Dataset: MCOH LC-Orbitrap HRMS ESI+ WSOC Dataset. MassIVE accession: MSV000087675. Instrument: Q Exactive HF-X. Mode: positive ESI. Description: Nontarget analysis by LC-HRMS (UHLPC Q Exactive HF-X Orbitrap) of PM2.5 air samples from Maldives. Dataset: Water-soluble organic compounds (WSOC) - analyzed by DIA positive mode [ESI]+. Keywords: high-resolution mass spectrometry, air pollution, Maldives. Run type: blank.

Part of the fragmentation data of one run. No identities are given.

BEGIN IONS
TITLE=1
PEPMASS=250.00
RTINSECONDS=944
69.992 806
70.029 322
88.082 125
91.059 115
113.034 966
182.056 470
200.066 613
244.093 999
246.243 703
247.246 113
END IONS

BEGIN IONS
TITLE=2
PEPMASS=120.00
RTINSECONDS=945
55.055 456
58.065 966
59.049 999
59.073 728
60.045 551
69.070 416
91.059 691
98.987 464
100.079 384
118.086 610
END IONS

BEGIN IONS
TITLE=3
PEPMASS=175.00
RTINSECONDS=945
55.055 115
57.070 577
62.929 182
69.070 269
71.086 147
74.060 299
88.082 999
102.094 464
138.993 122
172.169 771
END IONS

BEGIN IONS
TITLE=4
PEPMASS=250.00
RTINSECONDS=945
69.992 811
70.029 321
88.082 136
113.034 999
182.056 482
200.066 625
228.232 135
244.093 954
246.243 869
247.246 128
END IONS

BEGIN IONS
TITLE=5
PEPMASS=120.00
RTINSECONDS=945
55.055 475
58.065 985
59.049 999
59.073 781
60.045 563
69.070 403
91.059 714
98.988 472
100.079 423
118.086 600
END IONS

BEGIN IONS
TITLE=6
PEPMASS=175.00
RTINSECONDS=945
55.055 145
57.070 609
62.929 132
69.070 273
71.086 153
74.060 330
88.082 999
102.094 504
138.993 151
172.170 732
END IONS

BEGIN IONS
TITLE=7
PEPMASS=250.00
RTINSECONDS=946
69.992 756
70.029 303
88.082 158
113.035 989
182.056 504
200.066 645
228.232 185
244.093 999
246.243 935
247.246 145
END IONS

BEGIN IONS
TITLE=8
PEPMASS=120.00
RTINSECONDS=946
55.055 406
58.065 890
59.049 999
59.073 708
60.045 529
69.070 335
91.059 539
98.987 368
100.079 316
118.086 551
END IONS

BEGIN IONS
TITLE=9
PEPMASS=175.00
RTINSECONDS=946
57.070 626
62.929 202
69.070 305
71.086 174
74.060 341
88.082 999
91.059 163
102.094 521
138.993 225
172.169 763
END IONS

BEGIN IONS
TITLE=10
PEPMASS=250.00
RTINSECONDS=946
69.992 812
70.029 322
88.082 134
106.087 120
113.034 999
182.056 487
200.066 665
228.232 199
244.093 973
246.242 848
END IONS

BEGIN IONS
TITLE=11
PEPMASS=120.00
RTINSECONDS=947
55.054 445
58.065 966
59.049 999
59.073 754
60.045 552
69.070 311
91.059 580
98.987 419
100.079 419
118.086 575
END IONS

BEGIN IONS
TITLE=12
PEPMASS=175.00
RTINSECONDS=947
55.054 194
57.070 629
62.929 199
69.070 334
74.060 341
88.082 999
91.059 199
102.094 515
138.993 283
172.169 722
END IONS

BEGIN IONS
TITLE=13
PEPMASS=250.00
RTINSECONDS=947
69.992 766
70.029 294
88.082 128
113.034 999
182.056 463
200.066 608
228.232 247
244.092 932
246.242 755
247.246 117
END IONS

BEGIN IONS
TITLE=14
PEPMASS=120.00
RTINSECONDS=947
55.055 400
58.065 829
59.049 999
59.073 662
60.045 536
69.070 293
91.059 581
98.987 412
100.079 380
118.086 543
END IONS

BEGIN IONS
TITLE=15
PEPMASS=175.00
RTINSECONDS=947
57.070 679
62.929 339
69.070 342
74.060 322
88.082 999
91.059 251
102.094 498
138.993 556
140.991 268
172.169 752
END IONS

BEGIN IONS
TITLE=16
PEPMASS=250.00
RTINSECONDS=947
69.992 754
70.029 294
91.059 103
95.090 137
113.034 999
182.056 476
200.066 638
228.232 237
244.093 976
246.242 607
END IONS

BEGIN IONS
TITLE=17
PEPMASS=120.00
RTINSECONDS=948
55.054 414
58.065 999
59.049 927
59.073 794
60.045 541
62.929 310
91.059 599
98.987 396
100.079 380
118.086 585
END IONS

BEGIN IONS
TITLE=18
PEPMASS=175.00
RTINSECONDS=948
55.055 297
57.070 708
62.929 331
69.070 374
74.060 310
88.082 999
91.059 349
102.094 527
138.993 451
172.169 724
END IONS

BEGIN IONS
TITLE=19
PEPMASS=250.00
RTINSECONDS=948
69.992 789
70.029 311
81.077 129
95.090 149
113.034 999
182.056 483
200.066 625
228.232 239
244.093 985
246.242 529
END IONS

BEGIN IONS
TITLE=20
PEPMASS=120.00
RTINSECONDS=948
55.054 392
58.065 997
59.049 999
59.073 750
60.045 550
67.054 320
91.059 599
98.987 458
100.079 455
118.086 642
END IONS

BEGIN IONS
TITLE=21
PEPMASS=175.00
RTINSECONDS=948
57.070 778
62.929 421
65.039 381
69.070 432
88.082 999
91.059 429
102.094 541
119.049 372
138.993 550
172.169 713
END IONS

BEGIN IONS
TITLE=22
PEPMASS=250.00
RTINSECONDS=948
69.992 865
70.029 335
81.077 125
95.090 150
113.034 999
182.056 495
200.066 675
228.232 166
244.093 966
246.242 417
END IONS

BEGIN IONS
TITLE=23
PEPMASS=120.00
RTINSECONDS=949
55.055 379
58.065 999
59.049 858
59.073 762
60.045 520
62.929 347
91.059 608
98.987 446
100.079 388
118.086 646
END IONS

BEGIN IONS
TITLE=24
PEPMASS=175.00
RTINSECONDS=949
57.070 755
62.929 486
65.039 489
69.070 501
88.082 999
91.059 580
102.094 507
119.049 451
138.993 606
172.169 708
END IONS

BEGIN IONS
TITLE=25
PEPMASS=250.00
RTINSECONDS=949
69.992 746
70.029 301
81.077 108
95.090 137
113.034 999
182.056 492
200.066 639
228.232 146
244.093 981
246.242 351
END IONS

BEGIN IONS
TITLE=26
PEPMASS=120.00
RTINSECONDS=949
55.055 398
58.065 999
59.049 966
59.073 740
60.045 555
67.054 300
91.059 559
98.987 456
100.079 434
118.086 627
END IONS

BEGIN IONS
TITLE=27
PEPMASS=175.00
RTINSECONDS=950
55.054 596
57.070 806
62.929 774
65.039 696
69.070 651
88.082 967
91.059 797
119.049 614
138.993 999
172.169 655
END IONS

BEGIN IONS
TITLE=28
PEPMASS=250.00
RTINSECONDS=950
67.054 107
69.992 819
70.029 330
81.077 113
95.090 141
113.034 999
182.056 486
200.066 628
244.092 959
246.242 273
END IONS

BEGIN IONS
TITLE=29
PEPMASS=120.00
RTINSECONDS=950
55.054 387
58.065 995
59.049 999
59.073 774
60.045 523
67.054 317
91.059 542
98.987 439
100.079 411
118.086 598
END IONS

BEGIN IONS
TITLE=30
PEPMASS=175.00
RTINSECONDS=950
57.070 698
62.929 707
65.039 739
69.070 641
88.082 719
91.059 839
118.086 617
119.049 658
138.993 999
172.169 612
END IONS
